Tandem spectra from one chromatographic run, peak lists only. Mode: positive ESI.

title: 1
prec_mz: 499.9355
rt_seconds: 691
mass_to_charge: [226.952, 362.926, 158.963, 496.568, 294.936, 227.957, 388.854, 496.855, 433.976, 252.882]
abundance: [100.00, 36.89, 28.25, 13.75, 12.34, 11.07, 8.78, 6.62, 6.36, 6.23]

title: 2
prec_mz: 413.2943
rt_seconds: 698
mass_to_charge: [371.157, 319.155, 349.307, 345.242, 373.159, 390.172, 283.252, 344.132, 354.279, 233.208]
abundance: [100.00, 25.90, 24.88, 24.36, 23.83, 23.83, 23.31, 22.80, 22.29, 21.24]

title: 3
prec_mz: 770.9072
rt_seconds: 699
mass_to_charge: [226.950, 566.889, 430.913, 498.900, 362.926, 634.876, 158.964, 473.067, 227.951, 635.878]
abundance: [100.00, 97.51, 90.33, 78.91, 61.18, 34.79, 23.94, 19.69, 17.46, 12.85]

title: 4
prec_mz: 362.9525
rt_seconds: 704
mass_to_charge: [158.981, 226.977, 361.273, 360.277, 228.982, 361.190, 227.978, 73.876, 95.970, 250.195]
abundance: [100.00, 94.43, 14.23, 8.06, 6.39, 5.28, 4.72, 4.03, 3.82, 3.61]

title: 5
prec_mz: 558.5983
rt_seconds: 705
mass_to_charge: [158.997, 555.460, 420.974, 460.546, 556.464, 493.231, 227.194, 422.985, 256.145, 519.373]
abundance: [100.00, 81.22, 78.84, 76.46, 62.38, 57.65, 55.30, 55.30, 52.96, 49.42]

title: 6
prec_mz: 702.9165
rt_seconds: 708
mass_to_charge: [226.950, 430.912, 362.928, 158.965, 498.903, 289.096, 479.256, 159.967, 699.476, 634.881]
abundance: [100.00, 91.60, 37.21, 32.03, 23.62, 14.56, 13.59, 13.43, 13.27, 11.81]

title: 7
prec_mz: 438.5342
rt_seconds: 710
mass_to_charge: [372.165, 371.158, 158.967, 436.349, 420.935, 305.112, 289.240, 371.211, 226.945, 424.503]
abundance: [100.00, 81.33, 62.67, 60.03, 53.36, 50.68, 49.36, 49.36, 48.00, 48.00]

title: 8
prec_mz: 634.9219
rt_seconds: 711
mass_to_charge: [226.951, 362.928, 430.918, 498.902, 158.964, 227.954, 294.936, 566.883, 228.959, 499.915]
abundance: [100.00, 76.61, 73.63, 29.08, 26.20, 13.01, 10.84, 9.48, 7.68, 7.04]

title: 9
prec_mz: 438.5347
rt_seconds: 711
mass_to_charge: [371.166, 214.257, 372.158, 107.088, 223.984, 159.118, 401.334, 186.886, 285.805, 297.218]
abundance: [100.00, 79.07, 62.71, 47.26, 46.35, 40.91, 39.08, 37.25, 37.25, 37.25]

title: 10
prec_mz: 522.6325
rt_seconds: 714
mass_to_charge: [270.314, 388.848, 320.858, 226.951, 520.540, 456.836, 414.268, 519.298, 457.021, 392.897]
abundance: [100.00, 84.81, 72.01, 66.40, 62.38, 57.62, 48.02, 45.61, 40.00, 39.21]

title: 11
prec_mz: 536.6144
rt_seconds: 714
mass_to_charge: [254.286, 284.292, 158.964, 449.232, 471.857, 340.353, 520.485, 130.137, 336.012, 354.372]
abundance: [100.00, 97.11, 95.64, 92.76, 76.80, 73.91, 72.44, 69.55, 69.55, 68.14]

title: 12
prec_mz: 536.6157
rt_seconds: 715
mass_to_charge: [284.295, 226.949, 404.926, 453.782, 471.789, 533.330, 534.142, 534.567, 265.966, 106.951]
abundance: [100.00, 96.52, 72.20, 71.32, 66.10, 65.23, 62.62, 60.88, 53.92, 52.18]

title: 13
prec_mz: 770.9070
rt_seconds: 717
mass_to_charge: [226.952, 498.903, 566.890, 430.916, 362.928, 158.963, 634.878, 499.906, 567.892, 363.927]
abundance: [100.00, 95.51, 55.81, 55.71, 48.78, 28.88, 25.17, 10.93, 10.93, 7.61]

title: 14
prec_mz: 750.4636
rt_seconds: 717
mass_to_charge: [709.383, 711.385, 710.384, 712.388, 226.951, 158.966, 746.839, 746.656, 747.849, 694.011]
abundance: [100.00, 60.99, 39.82, 19.58, 12.83, 12.04, 10.19, 8.07, 7.93, 7.54]

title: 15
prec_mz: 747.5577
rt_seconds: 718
mass_to_charge: [709.382, 710.386, 711.386, 226.951, 712.397, 430.921, 745.837, 610.993, 708.874, 691.026]
abundance: [100.00, 56.74, 40.21, 14.51, 12.78, 10.25, 9.06, 7.46, 7.46, 7.19]

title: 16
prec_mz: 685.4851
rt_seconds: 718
mass_to_charge: [226.951, 430.919, 683.437, 158.973, 559.793, 375.944, 173.165, 217.927, 228.955, 527.903]
abundance: [100.00, 42.11, 39.28, 27.53, 24.70, 24.30, 23.89, 23.08, 23.08, 23.08]

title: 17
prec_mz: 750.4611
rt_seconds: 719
mass_to_charge: [709.385, 710.390, 711.386, 686.430, 226.951, 712.382, 685.439, 713.384, 747.846, 653.322]
abundance: [100.00, 70.17, 49.41, 29.08, 26.17, 17.25, 14.73, 14.34, 14.15, 13.18]

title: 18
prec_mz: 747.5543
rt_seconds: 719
mass_to_charge: [709.384, 710.397, 711.386, 226.952, 744.843, 430.918, 693.354, 107.970, 270.317, 362.929]
abundance: [100.00, 20.36, 15.87, 10.39, 10.25, 10.11, 9.55, 9.41, 8.43, 7.31]

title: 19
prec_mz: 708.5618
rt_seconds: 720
mass_to_charge: [495.264, 551.329, 663.454, 552.326, 496.267, 439.199, 607.388, 664.453, 383.142, 665.462]
abundance: [100.00, 49.27, 41.63, 31.71, 30.37, 28.83, 23.96, 23.56, 15.91, 13.54]

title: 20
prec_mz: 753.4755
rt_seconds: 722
mass_to_charge: [685.436, 709.382, 686.434, 711.377, 710.379, 712.384, 226.951, 753.479, 687.429, 688.451]
abundance: [100.00, 42.09, 32.69, 27.00, 22.55, 15.10, 12.30, 7.45, 7.03, 7.03]

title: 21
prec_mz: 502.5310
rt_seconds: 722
mass_to_charge: [226.949, 342.109, 253.878, 500.518, 90.974, 305.883, 432.910, 320.861, 363.919, 321.856]
abundance: [100.00, 96.28, 86.84, 83.06, 77.39, 75.50, 75.50, 73.61, 73.61, 71.72]

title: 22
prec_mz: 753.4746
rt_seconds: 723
mass_to_charge: [685.435, 686.436, 709.378, 710.382, 711.377, 687.443, 712.378, 226.946, 200.945, 685.585]
abundance: [100.00, 42.65, 39.48, 27.54, 25.93, 16.96, 15.01, 10.81, 8.65, 7.62]

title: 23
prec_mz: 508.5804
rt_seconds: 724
mass_to_charge: [371.159, 235.136, 226.948, 243.817, 300.329, 188.095, 224.111, 505.337, 228.229, 230.293]
abundance: [100.00, 82.06, 71.82, 67.99, 67.99, 66.68, 62.85, 57.71, 56.45, 56.45]

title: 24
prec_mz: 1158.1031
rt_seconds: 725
mass_to_charge: [494.563, 495.566, 498.904, 226.949, 685.431, 362.917, 430.921, 686.417, 496.573, 431.929]
abundance: [100.00, 50.20, 28.78, 25.32, 25.32, 19.26, 16.24, 13.64, 11.47, 11.25]

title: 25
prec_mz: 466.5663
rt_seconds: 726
mass_to_charge: [158.961, 226.951, 330.262, 362.920, 177.024, 239.982, 326.778, 464.511, 460.223, 214.248]
abundance: [100.00, 79.97, 79.97, 73.74, 69.98, 69.98, 57.52, 56.23, 48.74, 47.50]

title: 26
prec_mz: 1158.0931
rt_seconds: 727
mass_to_charge: [494.565, 495.570, 226.950, 362.927, 498.902, 158.963, 685.424, 496.569, 1032.742, 398.232]
abundance: [100.00, 50.24, 30.88, 24.44, 18.44, 17.77, 16.44, 14.44, 12.67, 11.33]

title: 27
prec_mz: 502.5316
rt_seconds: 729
mass_to_charge: [226.950, 227.953, 158.965, 500.515, 320.866, 252.875, 430.912, 499.299, 362.927, 500.305]
abundance: [100.00, 54.96, 37.41, 34.36, 25.45, 20.11, 20.11, 16.03, 15.78, 15.27]

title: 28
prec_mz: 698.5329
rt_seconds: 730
mass_to_charge: [226.951, 430.913, 158.962, 566.892, 498.900, 634.872, 362.923, 294.942, 312.294, 201.897]
abundance: [100.00, 58.06, 29.54, 26.76, 15.73, 14.33, 13.64, 13.11, 8.57, 8.39]

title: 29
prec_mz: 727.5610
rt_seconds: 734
mass_to_charge: [685.431, 686.435, 687.439, 226.948, 704.473, 703.458, 688.458, 362.919]
abundance: [100.00, 46.17, 14.17, 3.33, 2.54, 2.41, 2.17, 2.05]

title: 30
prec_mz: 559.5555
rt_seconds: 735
mass_to_charge: [216.922, 499.406, 555.833, 362.929, 210.123, 353.101, 158.964, 301.210, 488.974, 347.387]
abundance: [100.00, 98.05, 92.19, 90.24, 88.23, 88.23, 86.28, 86.28, 86.28, 84.33]

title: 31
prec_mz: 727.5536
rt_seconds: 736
mass_to_charge: [685.434, 686.435, 687.439, 226.946, 688.447, 686.858, 420.869]
abundance: [100.00, 46.48, 13.89, 3.95, 3.61, 2.48, 2.37]

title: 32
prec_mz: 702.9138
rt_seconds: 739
mass_to_charge: [430.913, 226.951, 158.963, 362.921, 566.891, 498.908, 551.325, 294.940, 669.464, 634.876]
abundance: [100.00, 90.82, 43.68, 40.38, 37.50, 33.47, 22.56, 17.38, 11.35, 9.48]

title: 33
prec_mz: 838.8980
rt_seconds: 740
mass_to_charge: [226.952, 566.884, 362.929, 430.914, 702.866, 294.940, 703.870, 158.962, 498.895, 634.874]
abundance: [100.00, 40.21, 39.45, 35.57, 26.15, 13.90, 13.76, 13.00, 12.71, 11.66]

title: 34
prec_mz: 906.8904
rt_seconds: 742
mass_to_charge: [226.951, 634.876, 770.858, 430.906, 362.921, 294.943, 158.967, 702.857, 904.637, 703.873]
abundance: [100.00, 38.21, 30.30, 28.59, 20.03, 16.33, 16.08, 15.01, 10.54, 9.22]

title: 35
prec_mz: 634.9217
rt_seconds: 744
mass_to_charge: [226.987, 430.983, 362.985, 158.988, 498.977, 294.984, 431.991, 566.983, 228.991, 363.985]
abundance: [100.00, 96.88, 78.22, 43.87, 18.58, 15.14, 8.64, 7.03, 6.19, 5.96]

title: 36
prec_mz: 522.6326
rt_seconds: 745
mass_to_charge: [226.988, 520.666, 385.235, 519.397, 282.354, 330.895, 281.177, 516.864, 320.906, 365.222]
abundance: [100.00, 66.48, 53.55, 45.16, 44.52, 42.59, 40.67, 36.79, 33.56, 33.56]

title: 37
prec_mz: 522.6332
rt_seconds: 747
mass_to_charge: [226.952, 520.581, 480.504, 453.165, 362.926, 317.897, 388.840, 321.865, 132.988, 453.971]
abundance: [100.00, 65.05, 54.10, 52.03, 50.00, 46.58, 44.51, 41.08, 37.66, 37.66]

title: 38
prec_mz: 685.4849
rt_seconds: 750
mass_to_charge: [226.949, 683.452, 430.914, 158.965, 667.626, 362.930, 566.878, 551.983, 566.994, 266.927]
abundance: [100.00, 59.16, 54.88, 50.00, 44.51, 42.09, 40.88, 34.75, 31.11, 29.88]

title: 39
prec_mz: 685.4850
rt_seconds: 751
mass_to_charge: [685.484, 226.967, 379.950, 158.976, 498.941, 683.393, 224.238, 430.948, 634.928, 683.437]
abundance: [100.00, 16.82, 5.26, 4.70, 4.48, 3.93, 3.76, 3.54, 3.10, 3.10]

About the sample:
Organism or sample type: Cyanobacteria
Instrument: maXis
Study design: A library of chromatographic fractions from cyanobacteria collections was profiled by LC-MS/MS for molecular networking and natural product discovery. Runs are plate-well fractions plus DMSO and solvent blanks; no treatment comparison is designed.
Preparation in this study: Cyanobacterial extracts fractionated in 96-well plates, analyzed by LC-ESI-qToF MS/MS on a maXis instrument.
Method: LC-ESI-qToF MS/MS, maXis
Title: Cyanobacteria
